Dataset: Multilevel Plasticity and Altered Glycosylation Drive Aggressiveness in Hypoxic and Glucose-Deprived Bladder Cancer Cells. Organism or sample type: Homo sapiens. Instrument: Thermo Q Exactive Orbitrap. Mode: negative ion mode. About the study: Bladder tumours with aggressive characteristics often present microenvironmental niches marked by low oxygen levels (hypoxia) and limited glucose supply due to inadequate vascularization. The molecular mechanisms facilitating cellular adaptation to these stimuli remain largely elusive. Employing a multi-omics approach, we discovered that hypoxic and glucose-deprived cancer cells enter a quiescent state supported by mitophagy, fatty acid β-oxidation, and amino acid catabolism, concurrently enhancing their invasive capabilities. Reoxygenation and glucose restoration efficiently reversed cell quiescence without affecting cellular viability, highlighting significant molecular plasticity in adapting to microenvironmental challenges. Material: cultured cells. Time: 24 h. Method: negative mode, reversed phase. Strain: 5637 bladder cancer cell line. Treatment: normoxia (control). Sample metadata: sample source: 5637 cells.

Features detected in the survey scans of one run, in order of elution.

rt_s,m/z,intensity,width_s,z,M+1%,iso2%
817,146.004,7.6e4,32,-,-,-
817,762.569,6.6e4,171,-,-,-
817,188.935,4.8e4,31,-,-,-
817,194.856,4.7e4,17,-,-,-
818,142.926,6.6e4,151,-,-,-
818,146.960,6.3e4,25,-,-,-
818,269.812,5.0e4,20,-,-,-
818,285.009,4.7e4,34,-,-,-
818,356.976,4.7e4,15,-,-,-
818,182.982,4.6e4,12,-,-,-
819,597.487,6.9e4,21,-,-,-
822,328.989,4.5e5,225,-,-,-
825,313.079,5.4e4,28,-,-,-
825,134.035,4.9e4,125,-,-,-
825,344.958,4.8e4,33,-,-,-
826,241.073,8.4e4,23,-,-,-
826,172.002,7.7e4,214,-,-,-
827,179.032,2.9e5,270,-,-,-
827,199.014,8.2e4,226,-,-,-
827,144.997,5.8e4,12,-,-,-
827,200.955,5.6e4,29,-,-,-
827,190.037,5.0e4,36,-,-,-
829,282.063,1.7e5,94,-,-,-
829,150.030,5.9e4,101,-,-,-
829,860.541,4.7e4,41,-,-,-
829,459.329,4.5e4,20,-,-,-
830,297.244,7.4e4,45,-,-,-
830,154.965,4.4e4,12,-,-,-
833,212.979,4.5e4,65,-,-,-
834,116.933,1.3e5,13,-,-,-
834,733.526,9.9e4,5,-,-,-
834,249.078,5.5e4,15,-,-,-
834,152.009,5.1e4,100,-,-,-
834,325.312,5.1e4,9,-,-,-
835,96.019,1.2e5,215,-,-,-
835,165.041,1.2e5,152,-,-,-
837,511.306,1.6e5,31,-,-,-
837,161.058,7.0e4,155,-,-,-
838,248.081,5.4e5,24,2,26,-
838,294.184,5.4e4,29,-,-,-
